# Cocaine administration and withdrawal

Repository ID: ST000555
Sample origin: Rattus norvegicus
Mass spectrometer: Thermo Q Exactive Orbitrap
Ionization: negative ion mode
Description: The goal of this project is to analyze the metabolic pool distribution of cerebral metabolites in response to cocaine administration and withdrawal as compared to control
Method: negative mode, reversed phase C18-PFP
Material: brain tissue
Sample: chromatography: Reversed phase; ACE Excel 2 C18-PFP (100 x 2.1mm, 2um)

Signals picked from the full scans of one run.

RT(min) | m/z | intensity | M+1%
5.20 | 195.1 | 6.5e3 | -
5.20 | 438.4 | 6.4e3 | -
5.20 | 334.5 | 6.3e3 | -
5.20 | 769.2 | 6.2e3 | -
5.20 | 799.4 | 5.8e3 | -
5.20 | 219.1 | 5.3e3 | -
5.20 | 277.3 | 2.6e4 | -
5.20 | 410.4 | 1.6e4 | -
5.20 | 939.7 | 1.6e4 | -
5.20 | 834.9 | 1.5e4 | -
5.20 | 562.7 | 1.5e4 | -
5.20 | 624.7 | 1.2e4 | -
5.20 | 902.3 | 1.0e4 | -
5.20 | 763.0 | 9.3e3 | -
5.20 | 932.4 | 7.3e3 | -
5.20 | 855.4 | 7.1e3 | -
5.20 | 530.4 | 6.7e3 | -
5.20 | 588.0 | 6.6e3 | -
5.21 | 939.0 | 2.9e4 | -
5.21 | 403.3 | 2.8e4 | 40
5.21 | 951.8 | 1.9e4 | -
5.21 | 810.2 | 1.8e4 | 60
5.21 | 699.5 | 1.6e4 | -
5.21 | 880.0 | 1.2e4 | -
5.21 | 115.1 | 1.1e4 | -
5.21 | 419.1 | 1.1e4 | -
5.21 | 812.3 | 9.9e3 | -
5.21 | 637.2 | 9.8e3 | -
5.21 | 550.9 | 5.4e3 | -
5.22 | 457.5 | 4.3e4 | 46
5.22 | 357.1 | 3.7e4 | -
5.22 | 866.1 | 2.7e4 | -
5.22 | 371.1 | 1.9e4 | -
5.22 | 929.8 | 1.9e4 | -
5.22 | 243.3 | 1.6e4 | -
5.22 | 648.7 | 1.4e4 | -
5.22 | 414.4 | 1.2e4 | -
5.22 | 158.1 | 1.2e4 | -
5.22 | 477.3 | 1.1e4 | -
5.22 | 197.1 | 1.1e4 | -
